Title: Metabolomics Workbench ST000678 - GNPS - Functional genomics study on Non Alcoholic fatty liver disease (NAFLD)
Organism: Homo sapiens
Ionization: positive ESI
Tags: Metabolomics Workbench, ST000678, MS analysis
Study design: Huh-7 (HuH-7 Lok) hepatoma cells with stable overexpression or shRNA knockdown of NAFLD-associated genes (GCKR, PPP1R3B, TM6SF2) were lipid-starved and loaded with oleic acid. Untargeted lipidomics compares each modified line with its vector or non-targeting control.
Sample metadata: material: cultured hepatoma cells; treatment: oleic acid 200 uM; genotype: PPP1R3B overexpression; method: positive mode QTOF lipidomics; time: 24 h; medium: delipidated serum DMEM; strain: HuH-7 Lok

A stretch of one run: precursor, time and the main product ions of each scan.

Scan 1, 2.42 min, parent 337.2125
59.063 <999>
296.188 <31>
337.210 <701>

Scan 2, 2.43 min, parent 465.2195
59.062 <40>
197.076 <60>
210.224 <47>
220.121 <192>
223.149 <110>
225.068 <33>
235.149 <671>
236.165 <20>
237.162 <174>
281.101 <52>
301.133 <62>
313.135 <69>
331.145 <437>
345.186 <24>
345.210 <99>
361.195 <81>
402.295 <92>
405.221 <122>
420.271 <20>
420.289 <74>
448.316 <999>

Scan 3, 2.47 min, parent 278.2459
69.074 <6>
97.065 <14>
98.976 <67>
104.997 <10>
141.092 <6>
149.023 <96>
158.012 <131>
163.151 <6>
204.120 <7>
205.086 <34>
218.038 <16>
218.052 <7>
218.068 <28>
243.088 <7>
243.116 <15>
261.138 <12>
261.244 <39>
278.245 <999>

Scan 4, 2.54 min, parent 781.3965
369.180 <38>
652.241 <30>
708.305 <130>
718.321 <21>
764.371 <999>
781.395 <356>

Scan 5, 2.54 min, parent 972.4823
525.183 <27>
581.244 <170>
637.305 <999>
638.312 <97>
654.332 <388>
655.335 <34>
972.483 <284>

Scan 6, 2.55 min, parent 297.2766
101.108 <29>
121.027 <42>
122.037 <22>
149.023 <999>
150.026 <951>
205.083 <105>
206.088 <232>
210.165 <24>
210.171 <39>
212.140 <27>
255.146 <102>
256.264 <231>
261.220 <27>
265.242 <22>
265.263 <27>
280.161 <386>
280.268 <40>

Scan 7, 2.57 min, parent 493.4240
59.063 <103>
308.120 <8>
364.176 <9>
399.048 <9>
448.327 <127>
476.310 <40>
476.330 <79>
476.371 <30>
493.418 <999>

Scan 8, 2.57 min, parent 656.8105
337.023 <27>
393.091 <26>
525.183 <60>
526.189 <31>
527.184 <76>
581.242 <277>
582.248 <83>
583.250 <334>
584.249 <27>
637.306 <851>
638.317 <21>
639.312 <999>
640.314 <133>
648.299 <32>
654.330 <152>
656.811 <271>

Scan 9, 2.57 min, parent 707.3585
69.046 <10>
71.062 <107>
184.071 <21>
637.305 <41>
654.325 <41>
656.779 <55>
659.275 <45>
659.297 <25>
686.828 <37>
707.361 <999>

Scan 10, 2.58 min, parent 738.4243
101.107 <14>
102.092 <35>
102.128 <195>
525.184 <27>
581.237 <125>
637.301 <386>
659.295 <8>
738.420 <999>

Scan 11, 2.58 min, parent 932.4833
581.240 <94>
637.305 <999>
654.333 <519>
932.477 <133>

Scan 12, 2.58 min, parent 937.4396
301.141 <341>
583.402 <22>
584.391 <22>
637.311 <71>
638.303 <44>
654.332 <28>
659.286 <999>
937.439 <952>

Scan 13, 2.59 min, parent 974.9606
525.181 <20>
581.244 <146>
637.306 <999>
638.310 <145>
639.310 <70>
640.317 <36>
654.335 <204>
655.336 <36>
656.341 <20>
659.289 <713>
660.292 <52>
966.442 <37>
974.960 <706>

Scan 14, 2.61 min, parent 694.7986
59.062 <296>
184.073 <46>
253.252 <21>
393.081 <45>
481.067 <28>
525.161 <26>
525.189 <99>
579.532 <696>
581.240 <380>
637.306 <999>
637.378 <33>
654.329 <112>
656.276 <350>
658.247 <83>
685.993 <25>
686.296 <471>
693.115 <25>
693.146 <25>
694.807 <879>

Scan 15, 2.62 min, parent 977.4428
659.287 <999>
660.294 <83>
977.437 <840>

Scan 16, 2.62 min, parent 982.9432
581.242 <104>
637.303 <999>
638.308 <72>
654.332 <222>
675.263 <951>
676.262 <53>
982.946 <513>

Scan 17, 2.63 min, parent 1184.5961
119.086 <21>
397.200 <49>
411.180 <27>
531.274 <999>
548.300 <139>
637.305 <56>
1184.604 <474>

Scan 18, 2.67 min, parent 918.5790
282.280 <29>
525.180 <31>
581.243 <240>
637.306 <999>
918.580 <779>

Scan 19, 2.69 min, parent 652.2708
184.072 <31>
579.231 <49>
581.244 <22>
635.291 <999>
637.308 <44>

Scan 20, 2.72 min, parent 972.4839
581.242 <137>
637.305 <999>
638.311 <72>
654.332 <304>
655.334 <22>
972.477 <293>

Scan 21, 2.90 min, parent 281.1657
121.031 <26>
123.034 <48>
149.023 <504>
150.026 <811>
151.028 <999>
158.998 <24>
198.158 <24>
205.082 <56>
206.084 <29>
206.091 <62>
207.091 <192>
245.212 <41>
281.167 <294>

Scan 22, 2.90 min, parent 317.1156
59.062 <7>
98.975 <18>
132.068 <16>
154.937 <23>
233.151 <14>
234.125 <21>
240.185 <21>
256.878 <15>
256.964 <163>
257.966 <7>
263.243 <7>
264.236 <60>
272.954 <23>
317.115 <999>

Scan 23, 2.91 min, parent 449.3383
59.062 <353>
179.047 <8>
386.374 <23>
403.277 <35>
414.336 <23>
449.335 <999>

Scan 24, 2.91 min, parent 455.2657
321.209 <999>
335.230 <34>
395.251 <255>
414.269 <62>
455.266 <909>

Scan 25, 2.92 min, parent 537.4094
59.063 <15>
147.070 <15>
213.000 <28>
213.018 <18>
355.073 <95>
371.097 <46>
379.277 <28>
403.206 <65>
403.224 <35>
474.335 <27>
477.247 <503>
477.562 <28>
478.252 <21>
502.367 <42>
520.387 <17>
537.411 <999>

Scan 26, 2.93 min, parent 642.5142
102.126 <40>
111.091 <19>
177.100 <36>
241.147 <13>
286.172 <7>
363.076 <16>
364.314 <12>
415.251 <39>
464.191 <9>
478.775 <9>
538.180 <19>
582.227 <20>
582.265 <10>
582.284 <25>
582.359 <15>
625.435 <5>
625.458 <25>
625.503 <100>
642.511 <999>

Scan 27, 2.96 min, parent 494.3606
102.129 <6>
117.074 <6>
259.143 <6>
277.222 <16>
283.257 <74>
288.221 <25>
301.186 <14>
306.238 <24>
352.132 <11>
386.261 <15>
403.247 <16>
417.272 <16>
431.285 <87>
453.312 <12>
453.340 <17>
459.327 <25>
476.211 <40>
476.232 <36>
476.262 <6>
477.289 <21>
477.333 <159>
494.360 <999>

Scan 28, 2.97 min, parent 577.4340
59.062 <110>
119.084 <162>
120.092 <55>
133.065 <43>
244.104 <23>
262.125 <19>
263.126 <39>
264.132 <70>
397.194 <18>
397.207 <18>
398.204 <133>
411.188 <18>
412.183 <30>
531.274 <79>
531.304 <21>
532.277 <886>
542.346 <28>
560.351 <28>
577.429 <999>

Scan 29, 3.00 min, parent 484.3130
88.115 <22>
99.093 <20>
133.062 <27>
148.036 <142>
234.226 <10>
266.136 <11>
282.144 <23>
296.157 <12>
321.206 <18>
323.227 <40>
333.204 <19>
438.280 <28>
449.283 <22>
467.264 <37>
467.336 <22>
484.320 <999>

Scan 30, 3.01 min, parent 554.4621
133.090 <21>
177.115 <21>
207.032 <76>
223.065 <167>
266.999 <165>
281.051 <188>
297.079 <57>
355.068 <653>
371.100 <999>
419.181 <35>
420.187 <76>
493.416 <23>
519.138 <25>
537.149 <82>
537.435 <200>
554.463 <591>
